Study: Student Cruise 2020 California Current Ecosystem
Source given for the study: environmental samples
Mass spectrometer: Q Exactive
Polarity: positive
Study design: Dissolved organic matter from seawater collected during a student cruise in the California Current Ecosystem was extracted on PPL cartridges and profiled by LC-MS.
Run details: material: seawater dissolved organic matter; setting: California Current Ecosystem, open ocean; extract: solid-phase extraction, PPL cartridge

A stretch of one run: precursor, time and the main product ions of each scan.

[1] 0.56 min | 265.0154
{"mass": [144.0655, 190.9887, 200.9730, 203.1025, 218.9836, 241.9999], "RelativeIntensity": [0.093, 0.079, 0.235, 0.161, 1.000, 0.087]}

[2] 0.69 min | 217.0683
{"mass": [81.0339, 81.0704, 82.9453, 84.0562, 86.0969, 93.0703, 95.0495, 95.0860, 97.0650, 111.0446, 125.0597, 130.0863, 137.0596, 139.0387, 146.0812, 157.0984, 158.0607, 163.9860, 185.0431, 188.1536, 193.9965, 217.0683], "RelativeIntensity": [0.009, 0.005, 0.006, 0.005, 0.017, 0.005, 0.011, 0.005, 0.006, 0.011, 0.006, 0.006, 0.005, 0.006, 0.009, 0.007, 0.012, 0.008, 0.010, 0.012, 0.008, 1.000]}

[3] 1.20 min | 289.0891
{"mass": [86.0609, 87.0447, 95.0498, 99.0442, 105.0703, 109.0648, 111.0447, 114.0555, 126.0551, 128.0706, 149.0601, 151.0747, 153.0548, 167.0830, 171.1175, 181.0866, 212.0927, 245.1662, 257.0629, 271.1066, 271.1316, 289.0894], "RelativeIntensity": [0.011, 0.019, 0.016, 0.013, 0.015, 0.013, 0.016, 0.016, 0.017, 0.013, 0.012, 0.011, 0.011, 0.013, 0.012, 0.013, 0.017, 0.012, 0.019, 0.020, 0.024, 1.000]}

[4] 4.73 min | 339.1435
{"mass": [119.0856, 145.1011, 157.1011, 159.0802, 171.1167, 173.0961, 187.1119, 201.0911, 203.1067, 215.1065, 229.1217, 257.1171, 261.1103, 275.1007, 275.1289, 279.1310, 289.1138, 303.1233, 307.1293, 321.1363, 322.1305, 339.1485], "RelativeIntensity": [0.363, 0.407, 0.343, 0.350, 0.380, 0.508, 0.405, 0.397, 0.350, 0.630, 0.373, 0.382, 0.414, 0.485, 0.588, 0.416, 0.341, 0.535, 1.000, 0.712, 0.501, 0.963]}

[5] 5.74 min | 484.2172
{"mass": [173.0962, 283.1330, 287.1279, 311.1278, 315.1226, 325.1437, 329.1385, 339.1224, 343.1539, 353.1380, 357.1331, 371.1501, 385.1647, 389.1152, 389.1633, 399.1461, 403.1792, 417.1600, 431.1681, 435.1255, 435.1773, 449.1855], "RelativeIntensity": [0.371, 0.387, 0.378, 0.448, 0.394, 0.514, 0.440, 0.379, 0.543, 0.406, 0.438, 0.664, 0.623, 0.425, 0.752, 0.459, 0.711, 0.667, 0.820, 0.390, 0.419, 1.000]}

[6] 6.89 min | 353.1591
{"mass": [109.0651, 119.0857, 145.1011, 159.0805, 171.1166, 173.0962, 187.1116, 201.0911, 215.1065, 219.1010, 229.1218, 233.1166, 243.1010, 247.1320, 257.1173, 261.1111, 275.1277, 293.1387, 303.1228, 321.1352, 335.1484, 353.1578], "RelativeIntensity": [0.271, 0.292, 0.299, 0.277, 0.282, 0.408, 0.431, 0.308, 0.516, 0.271, 0.381, 0.368, 0.390, 0.273, 0.330, 0.372, 0.511, 0.302, 0.317, 0.284, 0.280, 1.000]}

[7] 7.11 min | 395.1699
{"mass": [119.0856, 171.1165, 173.0961, 201.0912, 211.1119, 215.1064, 229.1221, 239.1070, 243.1019, 257.1173, 271.1330, 285.1124, 285.1486, 299.1280, 299.1640, 303.1234, 303.1587, 317.1381, 317.1748, 345.1330, 363.1413, 395.1687], "RelativeIntensity": [0.426, 0.452, 0.555, 0.424, 0.469, 0.676, 0.658, 0.533, 0.625, 0.766, 0.602, 0.526, 0.560, 0.486, 0.468, 0.521, 0.429, 0.803, 0.420, 0.475, 0.459, 1.000]}

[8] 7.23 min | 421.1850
{"mass": [93.0705, 95.0497, 105.0702, 107.0860, 109.0650, 119.0859, 121.0286, 133.1009, 157.1014, 173.0961, 195.1167, 251.1086, 255.1373, 269.1176, 269.1525, 283.1330, 297.1485, 311.1284, 315.1590, 325.1436, 343.1544, 389.1639], "RelativeIntensity": [0.660, 0.712, 0.636, 0.927, 0.670, 0.734, 1.000, 0.699, 0.702, 0.650, 0.627, 0.649, 0.814, 0.665, 0.628, 0.763, 0.816, 0.695, 0.661, 0.805, 0.789, 0.777]}

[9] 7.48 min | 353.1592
{"mass": [107.0859, 109.0651, 119.0857, 145.1012, 159.0806, 159.1167, 171.1166, 173.0961, 187.1117, 191.1066, 201.0908, 205.1220, 215.1068, 219.1014, 229.1222, 233.1167, 243.1011, 261.1122, 275.1283, 293.1388, 321.1340, 353.1563], "RelativeIntensity": [0.412, 0.352, 0.340, 0.409, 0.399, 0.360, 0.384, 0.563, 0.432, 0.390, 0.513, 0.408, 0.762, 0.500, 0.460, 0.637, 0.427, 0.526, 0.517, 0.416, 0.373, 1.000]}

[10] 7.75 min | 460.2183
{"mass": [109.0650, 123.0806, 167.0707, 231.1017, 245.1171, 259.0966, 273.1120, 287.1278, 291.1225, 301.1068, 305.1384, 315.1219, 319.1174, 333.1333, 347.1491, 351.1435, 361.1281, 365.1599, 379.1382, 393.1534, 411.1664, 425.1805], "RelativeIntensity": [0.499, 0.445, 0.488, 0.648, 0.686, 0.570, 0.661, 0.629, 0.567, 0.717, 0.670, 0.463, 0.630, 0.989, 0.429, 0.758, 0.631, 0.743, 0.765, 0.722, 1.000, 0.468]}

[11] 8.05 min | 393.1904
{"mass": [93.0703, 119.0857, 123.0805, 145.1010, 157.1011, 173.0960, 227.1064, 229.1227, 237.1279, 241.1225, 255.1378, 269.1538, 273.1481, 283.1332, 297.1485, 301.1433, 315.1594, 333.1703, 343.1544, 361.1660, 375.1796, 393.1894], "RelativeIntensity": [0.335, 0.364, 0.290, 0.293, 0.308, 0.315, 0.362, 0.302, 0.288, 0.425, 0.458, 0.310, 0.310, 0.447, 0.343, 0.501, 0.579, 0.295, 0.424, 0.452, 0.393, 1.000]}

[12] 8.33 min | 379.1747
{"mass": [107.0860, 145.1010, 157.1011, 171.1164, 173.0958, 199.1116, 213.0916, 213.1267, 227.1064, 231.1371, 241.1221, 245.1168, 259.1319, 269.1173, 287.1276, 301.1431, 301.1799, 315.1225, 319.1541, 329.1376, 347.1485, 379.1728], "RelativeIntensity": [0.268, 0.264, 0.276, 0.315, 0.263, 0.310, 0.272, 0.282, 0.387, 0.279, 0.365, 0.299, 0.277, 0.333, 0.431, 0.503, 0.304, 0.249, 0.324, 0.249, 0.371, 1.000]}

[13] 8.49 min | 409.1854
{"mass": [107.0857, 119.0857, 121.1014, 123.0808, 157.1008, 173.0960, 199.1115, 215.1073, 229.1221, 239.1070, 243.1372, 257.1168, 271.1333, 285.1122, 299.1277, 299.1638, 317.1383, 331.1536, 345.1328, 359.1482, 377.1600, 409.1826], "RelativeIntensity": [0.432, 0.508, 0.385, 0.401, 0.408, 0.363, 0.409, 0.406, 0.440, 0.425, 0.369, 0.471, 0.513, 0.436, 0.667, 0.356, 0.521, 0.443, 0.345, 0.445, 0.426, 1.000]}

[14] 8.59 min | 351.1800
{"mass": [107.0858, 109.0651, 119.0857, 123.0806, 145.1011, 159.1171, 171.1168, 173.0965, 199.1116, 213.1275, 217.1223, 231.1380, 241.1223, 245.1165, 245.1531, 259.1323, 273.1485, 291.1594, 301.1432, 319.1542, 333.1693, 351.1791], "RelativeIntensity": [0.575, 0.467, 0.441, 0.480, 0.468, 0.433, 0.554, 0.432, 0.480, 0.645, 0.488, 0.544, 0.466, 0.523, 0.456, 1.000, 0.766, 0.519, 0.638, 0.772, 0.545, 0.990]}

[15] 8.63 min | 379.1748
{"mass": [95.0494, 107.0859, 119.0858, 157.1012, 171.1169, 185.0965, 199.1118, 213.0908, 227.1065, 241.1226, 245.1166, 259.1334, 269.1179, 287.1284, 287.1642, 301.1437, 301.1801, 305.1387, 319.1539, 347.1493, 361.2016, 379.1728], "RelativeIntensity": [0.313, 0.397, 0.415, 0.390, 0.365, 0.351, 0.414, 0.324, 0.500, 0.446, 0.333, 0.497, 0.404, 0.496, 0.318, 0.442, 0.349, 0.313, 0.448, 0.493, 0.330, 1.000]}

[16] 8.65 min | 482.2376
{"mass": [93.0703, 95.0859, 107.0859, 119.0858, 121.1013, 133.1012, 135.0806, 159.0807, 161.0960, 295.1330, 309.1484, 313.1434, 327.1600, 341.1385, 355.1536, 373.1647, 387.1779, 405.1943, 415.1734, 433.1900, 447.1936, 482.2432], "RelativeIntensity": [0.375, 0.386, 0.454, 0.354, 0.387, 0.358, 0.379, 0.382, 0.353, 0.395, 0.381, 0.380, 0.390, 0.432, 0.591, 0.443, 0.467, 0.407, 0.648, 0.580, 0.430, 1.000]}

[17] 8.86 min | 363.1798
{"mass": [93.0704, 107.0860, 109.0650, 119.0859, 123.0807, 133.1013, 157.1010, 159.1169, 173.0959, 183.1164, 211.1120, 225.1273, 229.1221, 243.1381, 257.1534, 271.1329, 285.1484, 303.1592, 313.1429, 331.1540, 345.1690, 363.1783], "RelativeIntensity": [0.266, 0.267, 0.254, 0.269, 0.243, 0.247, 0.275, 0.261, 0.274, 0.292, 0.279, 0.350, 0.269, 0.367, 0.281, 0.298, 0.469, 0.408, 0.279, 0.392, 0.263, 1.000]}

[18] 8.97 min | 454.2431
{"mass": [184.0733, 267.1393, 285.1480, 299.1638, 313.1064, 313.1432, 317.1381, 327.1588, 341.1745, 345.1318, 345.1697, 359.1849, 373.1647, 377.1566, 377.1985, 387.1813, 405.1428, 405.1971, 416.2700, 418.2699, 419.2097, 437.2248], "RelativeIntensity": [0.462, 0.543, 0.473, 0.536, 0.463, 0.482, 0.471, 1.000, 0.486, 0.575, 0.642, 0.739, 0.506, 0.563, 0.431, 0.939, 0.615, 0.942, 0.609, 0.658, 0.767, 0.497]}

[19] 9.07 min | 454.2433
{"mass": [95.0860, 107.0859, 109.0649, 119.0858, 184.0731, 285.1490, 299.1284, 299.1644, 313.1438, 317.1385, 327.1598, 332.2582, 341.1751, 345.1363, 345.1672, 350.2690, 359.1859, 373.1661, 387.1803, 405.1524, 405.1974, 419.2077], "RelativeIntensity": [0.357, 0.548, 0.383, 0.354, 1.000, 0.383, 0.347, 0.367, 0.369, 0.351, 0.650, 0.641, 0.386, 0.429, 0.453, 0.572, 0.638, 0.427, 0.711, 0.456, 0.769, 0.532]}

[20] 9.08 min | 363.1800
{"mass": [81.0705, 93.0703, 95.0860, 107.0858, 119.0857, 143.0704, 145.1012, 157.1009, 159.1167, 173.0961, 211.1116, 225.1275, 229.1227, 243.1373, 253.1221, 257.1532, 271.1329, 285.1487, 303.1588, 313.1433, 331.1545, 363.1783], "RelativeIntensity": [0.318, 0.302, 0.402, 0.335, 0.326, 0.303, 0.297, 0.337, 0.310, 0.293, 0.296, 0.334, 0.361, 0.383, 0.375, 0.376, 0.426, 0.574, 0.488, 0.348, 0.414, 1.000]}

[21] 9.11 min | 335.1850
{"mass": [95.0861, 107.0858, 119.0858, 133.1012, 171.1168, 173.0961, 187.1116, 197.1326, 201.1279, 215.1068, 229.1224, 243.1011, 243.1379, 257.1530, 261.1479, 275.1281, 275.1640, 285.1488, 303.1231, 303.1591, 317.1747, 335.1837], "RelativeIntensity": [0.318, 0.379, 0.321, 0.278, 0.342, 0.295, 0.343, 0.289, 0.281, 0.523, 0.294, 0.378, 0.334, 0.513, 0.295, 0.302, 0.324, 0.315, 0.342, 0.434, 0.334, 1.000]}

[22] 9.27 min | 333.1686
{"mass": [95.0495, 105.0702, 107.0860, 109.0651, 119.0858, 121.1012, 157.1013, 159.1168, 171.1165, 195.1169, 199.1114, 213.1273, 227.1073, 241.1220, 255.1381, 259.1328, 273.1483, 287.1638, 301.1435, 315.1586, 315.1954, 333.1680], "RelativeIntensity": [0.413, 0.189, 0.190, 0.199, 0.230, 0.180, 0.249, 0.189, 0.218, 0.172, 0.199, 0.314, 0.164, 0.354, 0.238, 0.244, 0.288, 0.162, 0.251, 0.206, 0.278, 1.000]}

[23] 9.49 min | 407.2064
{"mass": [93.0704, 95.0859, 105.0701, 107.0857, 119.0858, 123.0806, 133.1012, 171.1170, 173.0962, 209.1334, 227.1431, 241.1222, 255.1387, 269.1537, 297.1490, 315.1595, 329.1755, 330.0123, 347.1859, 357.1700, 375.1810, 407.2101], "RelativeIntensity": [0.578, 0.728, 0.591, 0.837, 0.618, 0.739, 0.618, 0.632, 0.586, 0.564, 0.604, 0.629, 0.705, 0.801, 0.680, 0.821, 0.746, 0.559, 0.594, 0.615, 0.767, 1.000]}

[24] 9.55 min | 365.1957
{"mass": [81.0705, 95.0861, 107.0858, 109.1014, 119.0858, 121.1014, 133.1014, 135.0804, 145.1012, 157.1009, 171.1170, 185.1324, 199.1119, 213.1273, 227.1428, 245.1537, 255.1380, 273.1483, 287.1641, 315.1585, 333.1692, 365.1925], "RelativeIntensity": [0.549, 0.587, 0.688, 0.577, 0.734, 0.542, 0.554, 0.557, 0.555, 0.679, 0.544, 0.614, 0.553, 0.622, 0.723, 0.655, 0.839, 0.844, 0.682, 0.599, 0.620, 1.000]}

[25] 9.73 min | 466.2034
{"mass": [81.0705, 95.0496, 95.0858, 105.0702, 107.0857, 109.0652, 109.1014, 119.0857, 121.1010, 133.1011, 145.1012, 157.1011, 159.1166, 161.0964, 171.1165, 244.1459, 339.1583, 357.1688, 371.1834, 385.1651, 417.1878, 466.2033], "RelativeIntensity": [0.117, 0.088, 0.125, 0.097, 0.132, 0.086, 0.114, 0.104, 0.091, 0.110, 0.096, 0.110, 0.094, 0.086, 0.090, 0.165, 0.117, 0.147, 0.091, 0.098, 0.176, 1.000]}

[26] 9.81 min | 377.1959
{"mass": [95.0859, 105.0702, 107.0859, 109.1014, 113.0600, 119.0858, 121.1014, 123.0806, 133.1013, 145.1010, 157.1011, 197.1325, 225.1274, 239.1436, 257.1531, 267.1380, 285.1484, 299.1642, 317.1747, 327.1586, 345.1689, 377.1930], "RelativeIntensity": [0.416, 0.383, 0.468, 0.366, 0.612, 0.428, 0.425, 0.651, 0.391, 0.389, 0.409, 0.378, 0.538, 0.461, 0.521, 0.448, 0.886, 0.559, 0.374, 0.509, 1.000, 0.690]}

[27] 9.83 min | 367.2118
{"mass": [81.0705, 93.0703, 95.0860, 105.0703, 107.0860, 109.0650, 109.1015, 119.0856, 121.1015, 123.0805, 133.1010, 135.0805, 137.0961, 145.1012, 147.1169, 159.1167, 173.0961, 187.1117, 215.1070, 257.1535, 303.1596, 335.1852], "RelativeIntensity": [0.706, 0.691, 0.764, 0.799, 0.884, 0.708, 0.776, 0.994, 0.840, 1.000, 0.753, 0.643, 0.581, 0.691, 0.586, 0.790, 0.635, 0.626, 0.794, 0.752, 0.588, 0.608]}

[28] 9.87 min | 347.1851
{"mass": [81.0704, 93.0703, 95.0860, 107.0859, 109.1014, 119.0857, 123.0807, 133.1013, 145.1012, 157.1009, 159.1169, 171.1170, 185.1324, 213.1271, 227.1067, 227.1432, 255.1376, 269.1540, 287.1645, 315.1594, 329.1747, 347.1840], "RelativeIntensity": [0.294, 0.270, 0.310, 0.350, 0.285, 0.408, 0.258, 0.269, 0.326, 0.267, 0.367, 0.309, 0.274, 0.306, 0.297, 0.362, 0.518, 0.472, 0.510, 0.623, 0.250, 1.000]}

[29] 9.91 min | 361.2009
{"mass": [93.0703, 95.0859, 105.0702, 107.0858, 109.0652, 109.1016, 119.0858, 133.1011, 153.0547, 159.1167, 171.1167, 173.0958, 209.1329, 241.1586, 255.1370, 269.1537, 283.1694, 287.1640, 301.1798, 329.1746, 343.1899, 361.1998], "RelativeIntensity": [0.386, 0.346, 0.365, 0.414, 0.307, 0.297, 0.448, 0.394, 0.716, 0.316, 0.308, 0.293, 0.298, 0.319, 0.346, 0.511, 0.400, 0.487, 0.584, 0.689, 0.297, 1.000]}

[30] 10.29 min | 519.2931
{"mass": [81.0706, 91.0548, 93.0703, 95.0495, 95.0862, 105.0703, 107.0860, 109.0651, 109.1016, 119.0857, 121.1015, 123.0805, 131.0858, 133.1010, 135.1170, 145.1014, 149.0966, 157.1015, 161.0961, 163.0752, 177.0914, 501.2809], "RelativeIntensity": [0.632, 0.464, 0.601, 0.619, 1.000, 0.539, 0.731, 0.583, 0.763, 0.770, 0.627, 0.612, 0.553, 0.695, 0.522, 0.519, 0.482, 0.483, 0.495, 0.723, 0.553, 0.477]}

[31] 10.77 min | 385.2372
{"mass": [81.0706, 93.0705, 95.0860, 107.0859, 109.0652, 109.1014, 117.0548, 119.0856, 121.1016, 123.0807, 123.1171, 133.0650, 133.1013, 135.1169, 137.0961, 145.1014, 159.1169, 233.1525, 275.2010, 324.3252, 353.2108, 385.2358], "RelativeIntensity": [0.330, 0.221, 0.382, 0.310, 0.219, 0.423, 0.313, 0.273, 0.360, 0.210, 0.292, 0.205, 0.295, 0.194, 0.241, 0.224, 0.203, 0.246, 0.283, 0.196, 0.363, 1.000]}

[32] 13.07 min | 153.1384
{"mass": [79.9970, 88.0047, 88.9529, 89.0024, 97.0100, 98.0077, 100.0146, 101.0116, 102.0223, 107.0013, 111.9687, 112.0182, 115.9643, 117.9597, 118.9679, 129.9790, 130.0167, 135.9701, 140.9754, 153.1385], "RelativeIntensity": [0.056, 0.089, 0.032, 1.000, 0.038, 0.411, 0.115, 0.193, 0.082, 0.038, 0.160, 0.170, 0.049, 0.486, 0.056, 0.043, 0.120, 0.245, 0.121, 0.209]}
